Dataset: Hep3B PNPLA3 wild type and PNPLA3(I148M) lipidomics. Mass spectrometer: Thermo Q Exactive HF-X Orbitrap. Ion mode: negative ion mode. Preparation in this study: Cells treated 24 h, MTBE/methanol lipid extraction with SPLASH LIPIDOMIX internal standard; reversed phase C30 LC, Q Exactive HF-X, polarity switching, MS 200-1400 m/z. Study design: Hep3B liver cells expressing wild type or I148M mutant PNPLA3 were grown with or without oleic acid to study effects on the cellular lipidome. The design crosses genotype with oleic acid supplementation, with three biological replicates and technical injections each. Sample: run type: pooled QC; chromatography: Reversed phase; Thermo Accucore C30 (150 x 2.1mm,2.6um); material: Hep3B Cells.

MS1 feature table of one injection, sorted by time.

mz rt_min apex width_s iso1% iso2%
236.105 1.14 1.6e5 8 19 11
271.016 1.14 1.1e5 13 - -
232.986 1.14 9.2e4 15 - -
269.139 1.14 8.2e4 16 - -
401.179 1.14 6.7e4 8 - -
220.146 1.14 6.7e4 8 - -
211.134 1.14 5.1e4 12 - -
376.067 1.14 4.5e4 30 - -
270.207 1.14 4.5e4 8 - -
207.139 1.14 4.4e4 12 - -
327.087 1.14 4.1e4 7 - -
431.184 1.14 4.0e4 10 - -
285.207 1.14 3.9e4 35 - -
223.134 1.15 1.8e5 9 19 -
407.169 1.15 1.5e5 7 23 -
239.067 1.15 9.9e4 8 - -
214.496 1.15 5.7e4 11 - -
354.156 1.15 5.1e4 10 - -
579.067 1.15 4.7e4 8 - -
269.082 1.15 4.5e4 8 - -
314.112 1.17 1.0e5 34 - -
469.364 1.17 5.0e4 7 - -
459.202 1.17 4.1e4 9 - -
236.141 1.18 1.9e5 8 16 -
221.154 1.18 1.1e5 10 - -
387.156 1.20 1.8e5 7 - -
356.075 1.20 1.1e5 8 15 -
322.166 1.20 4.7e4 11 - -
210.077 1.21 5.7e4 8 - -
235.170 1.21 4.5e4 10 - -
308.075 1.23 1.8e5 8 17 -
387.286 1.23 1.8e5 7 26 -
295.130 1.23 4.2e4 12 - -
291.160 1.26 7.9e4 12 - -
279.164 1.28 6.0e4 9 - -
278.140 1.29 4.1e4 14 - -
293.139 1.31 7.9e4 11 - -
208.097 1.32 4.9e4 9 - -
433.140 1.34 2.5e5 5 29 -
353.200 1.34 2.3e5 8 18 -
465.286 1.34 1.1e5 17 31 -
502.149 1.34 7.6e4 11 - -
389.159 1.34 4.7e4 11 - -
397.226 1.39 1.3e5 8 19 -
388.156 1.44 1.6e5 12 - -
280.155 1.47 7.2e4 10 21 -
233.154 1.50 1.2e5 9 22 -
387.156 1.52 1.9e5 18 - -
326.188 1.52 1.1e5 12 - -
586.315 1.53 3.8e4 8 43 -
498.263 1.56 8.1e4 8 32 -
313.164 1.56 5.7e4 10 18 -
619.289 1.56 4.4e4 6 40 -
481.257 1.58 4.1e4 9 35 -
315.254 1.59 5.8e4 19 21 -
415.318 1.61 5.7e4 8 28 -
353.200 1.63 3.3e5 6 20 5
221.154 1.64 5.8e4 9 - -
346.145 1.66 3.9e4 11 26 -
397.226 1.71 2.0e5 7 19 -
433.181 1.72 4.7e4 14 34 -
512.299 1.74 2.0e5 9 29 5
391.285 1.75 1.2e5 13 28 -
441.253 1.75 8.9e4 6 27 -
437.291 1.75 4.5e4 9 31 -
424.247 1.77 6.1e4 6 23 -
612.331 1.77 6.1e4 9 37 -
485.279 1.79 5.9e4 7 21 -
524.278 1.82 2.7e5 7 27 5
250.145 1.86 2.6e5 10 14 -
588.331 1.86 1.3e5 13 33 -
450.262 1.90 1.5e5 8 21 -
478.294 1.90 5.2e4 11 28 -
564.330 1.93 7.7e4 18 38 -
552.273 1.96 7.3e4 8 38 -
476.278 1.96 6.1e4 7 29 -
471.267 1.96 4.8e4 6 30 -
387.156 1.99 3.2e5 7 26 3
483.273 2.07 1.3e5 7 24 -
528.273 2.07 8.2e4 7 34 -
526.315 2.08 1.5e5 9 30 5
438.263 2.13 3.9e4 7 22 -
264.160 2.15 2.1e5 17 17 -
337.205 2.15 1.7e5 7 17 -
378.153 2.15 5.2e4 18 26 -
339.200 2.18 2.2e5 19 20 -
597.305 2.19 4.2e4 6 30 -
552.331 2.25 5.4e4 12 30 -
451.126 2.25 4.1e4 7 23 -
464.278 2.29 4.1e4 8 24 -
590.346 2.33 4.4e4 20 40 -
381.232 2.36 1.1e5 6 23 -
699.381 2.44 5.1e4 5 49 -
495.188 2.46 1.3e5 7 33 18
473.282 2.47 2.9e5 6 27 -
425.258 2.49 8.1e4 6 19 -
210.969 2.50 8.2e4 67 - -
1035.663 2.55 4.4e4 7 - -
469.284 2.55 4.2e4 6 - -
806.263 2.55 3.9e4 4 - -
608.318 2.56 2.3e5 9 33 -
329.032 2.56 1.3e5 29 - -
676.305 2.56 7.1e4 6 - -
387.103 2.56 4.2e4 28 - -
540.555 2.56 3.9e4 11 - -
544.010 2.58 4.1e4 9 - -
536.689 2.58 4.0e4 7 - -
738.276 2.58 3.8e4 7 - -
359.071 2.59 4.4e4 20 - -
212.979 2.61 3.1e5 25 - -
299.919 2.61 1.7e5 19 - -
275.076 2.61 8.1e4 37 - -
255.233 2.61 7.8e4 14 - -
348.954 2.61 4.8e4 27 - -
281.249 2.61 4.5e4 21 - -
297.059 2.61 4.3e4 33 - -
540.095 2.61 4.3e4 6 - -
321.210 2.63 1.4e5 7 26 -
520.265 2.63 1.4e5 6 - -
295.228 2.63 4.9e4 11 - -
670.288 2.63 4.7e4 9 - -
203.060 2.63 4.7e4 23 - -
291.033 2.63 4.3e4 7 - -
453.300 2.63 4.0e4 4 - -
481.331 2.63 3.9e4 5 - -
1068.722 2.63 3.8e4 5 - -
401.082 2.64 5.6e4 21 - -
249.964 2.65 1.3e5 26 - -
515.263 2.65 1.2e5 12 - -
447.275 2.65 5.8e4 6 - -
212.964 2.65 5.0e4 39 - -
264.934 2.65 4.9e4 26 - -
271.016 2.67 2.0e5 26 - -
441.247 2.69 1.0e5 15 - -
641.377 2.70 2.1e5 12 42 -
777.353 2.70 6.4e4 9 - -
373.259 2.70 5.8e4 14 - -
407.168 2.70 4.7e4 14 - -
256.955 2.70 4.2e4 27 - -
302.829 2.70 4.0e4 20 - -
506.325 2.72 3.4e5 10 - -
214.489 2.72 9.4e4 9 - -
512.363 2.72 9.0e4 7 - -
288.293 2.72 7.2e4 8 - -
703.348 2.72 6.7e4 10 - -
262.075 2.72 5.9e4 27 - -
1101.780 2.72 5.1e4 4 - -
207.088 2.72 4.3e4 24 - -
573.132 2.72 4.2e4 6 - -
491.262 2.73 1.7e5 12 26 -
709.365 2.73 6.0e4 13 - -
615.296 2.73 3.8e4 6 - -
573.337 2.75 8.6e4 7 - -
634.333 2.75 7.9e4 11 - -
568.352 2.76 2.1e5 12 25 -
232.986 2.76 2.0e5 27 - -
553.325 2.76 1.7e5 6 - -
384.935 2.76 8.4e4 20 - -
546.281 2.78 9.8e4 7 - -
507.328 2.79 6.8e4 12 - -
423.275 2.84 6.0e4 15 - -
413.246 2.84 4.2e4 11 - -
301.217 2.94 4.5e4 11 - -
339.233 2.95 5.0e4 12 28 -
387.156 2.97 3.2e5 10 24 -
524.336 3.03 1.2e5 14 34 -
599.320 3.11 2.2e5 6 32 6
436.283 3.11 1.2e5 7 20 -
526.351 3.15 1.1e5 12 29 -
511.304 3.15 5.3e4 9 27 -
438.299 3.21 5.0e4 7 24 -
494.325 3.21 4.8e4 12 29 -
524.299 3.22 3.8e4 12 29 -
271.228 3.24 1.1e5 7 18 -
365.237 3.24 4.2e4 7 21 -
466.294 3.25 2.5e5 7 24 4
451.306 3.25 2.1e5 7 33 -
462.299 3.25 4.3e4 10 24 -
580.362 3.35 4.4e4 14 - -
327.233 3.48 1.7e5 11 25 -
297.243 3.48 4.4e4 15 22 -
353.143 3.64 4.1e4 15 - -
253.217 3.67 8.6e4 13 21 -
303.233 3.78 1.5e5 12 24 -
443.262 3.82 7.2e4 14 - -
375.275 3.82 5.1e4 7 - -
242.994 3.82 4.1e4 20 - -
348.954 3.84 5.2e4 26 - -
228.905 3.86 4.3e4 20 - -
694.430 3.87 1.2e5 23 45 -
271.016 3.90 1.8e5 43 - -
611.284 3.95 9.4e4 6 40 -
368.961 3.95 5.5e4 30 - -
568.119 3.95 4.6e4 10 62 -
215.128 3.95 3.8e4 16 - -
834.294 3.95 3.8e4 9 - -
384.935 3.96 1.5e5 32 - -
497.291 3.96 1.5e5 7 - -
632.393 3.96 5.6e4 18 - -
564.433 3.96 4.1e4 9 - -
299.919 3.97 8.1e4 24 - -
1091.727 3.97 7.2e4 8 54 -
568.110 3.97 4.9e4 13 99 -
572.332 3.97 3.9e4 13 - -
704.337 3.99 9.6e4 12 41 -
720.446 3.99 8.4e4 17 - -
698.320 3.99 5.5e4 13 - -
236.105 3.99 4.0e4 17 - -
636.350 4.00 2.9e5 13 33 -
329.248 4.00 5.8e4 8 - -
568.603 4.00 4.3e4 13 - -
571.371 4.02 1.4e5 11 - -
455.282 4.02 8.0e4 8 - -
391.262 4.02 7.5e4 15 - -
264.934 4.02 6.8e4 30 - -
772.324 4.02 5.4e4 14 - -
299.259 4.02 4.0e4 14 - -
242.176 4.02 3.8e4 6 - -
293.176 4.04 1.3e5 17 - -
214.491 4.04 9.3e4 11 - -
283.264 4.04 8.1e4 13 - -
279.233 4.04 5.6e4 5 - -
610.267 4.04 5.6e4 8 - -
207.088 4.04 5.5e4 12 - -
239.092 4.04 4.7e4 13 - -
594.378 4.05 3.4e5 14 42 -
548.297 4.05 2.1e5 7 31 -
429.283 4.05 1.0e5 6 - -
214.488 4.05 9.0e4 17 - -
473.283 4.05 7.5e4 5 - -
616.284 4.05 6.2e4 6 - -
1003.673 4.05 5.1e4 9 100 -
719.565 4.05 4.8e4 5 - -
407.169 4.05 4.6e4 14 - -
513.285 4.05 4.5e4 14 - -
534.356 4.05 4.0e4 9 - -
232.986 4.07 3.3e5 24 - -
344.979 4.07 4.5e4 24 - -
221.154 4.07 4.4e4 7 - -
430.069 4.07 3.7e4 5 - -
222.878 4.21 5.1e4 69 - -
828.406 4.34 4.3e4 16 59 17
396.218 4.53 1.3e5 13 25 -
510.211 4.53 8.8e4 13 26 -
582.378 4.53 6.0e4 15 35 -
441.203 4.63 2.8e5 14 27 4
552.367 4.73 5.9e4 18 33 -
464.314 4.79 2.2e5 8 27 -
554.383 4.93 6.9e4 17 29 -
299.259 4.93 5.9e4 10 27 -
582.378 4.94 1.3e5 13 35 6
466.330 4.94 5.1e4 11 24 -
494.325 5.01 5.2e4 7 33 -
635.417 5.17 9.1e4 8 36 -
355.158 5.26 1.3e5 12 30 -
400.156 5.28 6.0e4 12 - -
255.233 5.30 2.5e5 7 17 -
371.153 5.30 6.9e4 8 24 -
301.238 5.30 4.4e4 5 - -
520.910 5.31 8.5e4 22 - -
212.881 5.33 4.7e4 26 - -
319.116 5.33 3.8e4 15 - -
215.128 5.36 4.9e4 13 - -
335.891 5.36 3.8e4 16 - -
207.088 5.37 8.4e4 22 - -
221.154 5.37 7.9e4 14 - -
239.092 5.37 5.3e4 18 - -
311.223 5.37 4.5e4 19 - -
758.588 5.39 6.4e4 25 - -
294.179 5.39 5.9e4 16 - -
474.286 5.39 5.8e4 17 - -
297.162 5.39 4.2e4 16 - -
407.169 5.40 4.9e4 23 - -
426.171 5.42 1.3e5 14 - -
556.881 5.42 4.6e4 15 - -
271.016 5.43 2.4e5 28 - -
242.943 5.43 1.7e5 17 - -
300.975 5.43 8.3e4 18 - -
411.206 5.43 5.2e4 10 - -
650.868 5.43 5.1e4 17 - -
333.095 5.43 5.1e4 18 - -
249.031 5.43 4.6e4 16 - -
385.939 5.43 4.6e4 18 - -
298.957 5.43 4.1e4 15 - -
285.207 5.43 4.1e4 19 - -
232.986 5.45 3.5e5 20 - -
742.632 5.45 2.3e5 18 58 13
811.582 5.45 2.2e5 17 - -
743.595 5.45 2.1e5 13 41 -
473.282 5.45 1.7e5 17 - -
294.950 5.45 1.1e5 15 - -
829.592 5.45 9.0e4 16 62 -
372.901 5.45 8.4e4 13 - -
409.311 5.45 8.3e4 18 - -
498.918 5.45 8.1e4 8 - -
313.238 5.45 6.8e4 19 - -
236.105 5.45 6.7e4 14 - -
766.621 5.45 6.2e4 13 67 -
550.864 5.45 5.9e4 14 - -
624.868 5.45 5.7e4 12 - -
280.983 5.45 5.2e4 11 - -
315.254 5.45 5.1e4 7 - -
699.605 5.45 4.8e4 13 - -
492.899 5.45 4.6e4 14 - -
686.839 5.45 4.5e4 16 - -
560.887 5.45 4.2e4 16 - -
242.176 5.45 4.2e4 21 - -
231.985 5.45 4.0e4 10 - -
489.278 5.45 3.8e4 15 - -
735.582 5.47 3.2e5 19 54 48
316.948 5.47 2.9e5 16 - -
327.254 5.47 2.8e5 11 28 -
310.931 5.47 2.0e5 13 - -
446.906 5.47 1.9e5 12 - -
264.934 5.47 1.8e5 14 - -
481.332 5.47 1.8e5 14 35 -
304.914 5.47 1.1e5 14 - -
214.491 5.47 1.1e5 10 - -
349.236 5.47 1.0e5 11 - -
576.863 5.47 7.7e4 15 - -
417.224 5.47 7.5e4 11 - -
288.937 5.47 6.5e4 12 - -
585.487 5.47 6.3e4 7 - -
299.919 5.47 5.9e4 26 - -
271.228 5.47 5.7e4 16 - -
482.877 5.47 5.5e4 16 - -
269.212 5.47 5.4e4 18 - -
517.149 5.47 5.1e4 10 - -
299.259 5.47 5.0e4 15 - -
644.851 5.47 4.8e4 17 - -
344.979 5.47 4.6e4 25 - -
536.884 5.47 4.3e4 15 - -
204.970 5.47 4.3e4 11 - -
394.891 5.47 3.9e4 17 - -
293.176 5.48 3.0e5 16 - -
397.169 5.48 3.0e5 11 28 -
378.918 5.48 2.0e5 16 - -
563.504 5.48 1.8e5 6 44 -
357.280 5.48 1.6e5 7 24 -
368.961 5.48 1.1e5 22 - -
715.613 5.48 1.1e5 18 52 53
440.889 5.48 1.0e5 12 - -
362.942 5.48 8.4e4 8 - -
760.587 5.48 7.7e4 10 - -
981.860 5.48 6.4e4 6 - -
430.929 5.48 6.1e4 13 - -
618.851 5.48 6.1e4 15 - -
759.591 5.48 5.3e4 12 - -
530.867 5.48 5.3e4 16 - -
424.912 5.48 5.1e4 15 - -
637.432 5.48 5.0e4 10 - -
662.422 5.48 5.0e4 8 - -
588.898 5.48 4.8e4 19 - -
400.909 5.48 4.4e4 17 - -
262.075 5.48 4.3e4 18 - -
527.338 5.48 4.3e4 13 - -
211.097 5.48 4.3e4 16 - -
534.888 5.48 4.2e4 15 - -
827.517 5.48 4.0e4 10 - -
839.619 5.49 2.0e5 15 67 -
861.592 5.49 1.9e5 15 32 -
514.893 5.49 1.5e5 14 - -
812.586 5.49 1.2e5 18 - -
452.922 5.49 1.2e5 15 - -
582.881 5.49 9.9e4 15 - -
508.876 5.49 8.7e4 17 - -
723.627 5.49 6.5e4 12 - -
348.954 5.49 6.3e4 28 - -
533.143 5.49 5.2e4 14 - -
598.855 5.49 5.2e4 12 - -
566.905 5.49 4.2e4 15 - -
761.602 5.49 4.0e4 7 - -
602.875 5.49 4.0e4 4 - -
791.614 5.49 3.9e4 21 - -
243.160 5.49 3.9e4 20 - -
329.233 5.51 4.4e4 15 - -
427.174 5.51 4.3e4 11 - -
242.994 5.51 4.0e4 23 - -
295.228 5.51 3.8e4 22 - -
533.292 5.95 4.7e4 7 - -
622.409 6.00 5.7e4 18 41 -
210.969 6.00 5.2e4 90 - -
534.357 6.06 1.8e5 8 31 6
508.341 6.09 2.1e5 8 26 7
596.393 6.09 1.2e5 16 39 -
763.604 6.18 2.3e5 29 28 -
811.582 6.18 9.4e4 16 69 -
743.595 6.18 5.8e4 19 - -
859.588 6.20 2.6e5 17 62 29
742.632 6.20 1.5e5 20 42 15
736.585 6.20 1.2e5 17 76 43
300.096 6.21 1.9e5 186 - -
715.613 6.21 7.6e4 19 - -
760.585 6.21 4.5e4 16 42 -
839.619 6.23 6.9e4 16 - -
794.633 6.24 1.8e5 15 28 -
815.604 6.24 1.6e5 20 27 -
326.188 6.24 4.1e4 36 - -
446.376 6.26 8.6e4 10 43 -
716.616 6.29 3.8e4 17 - -
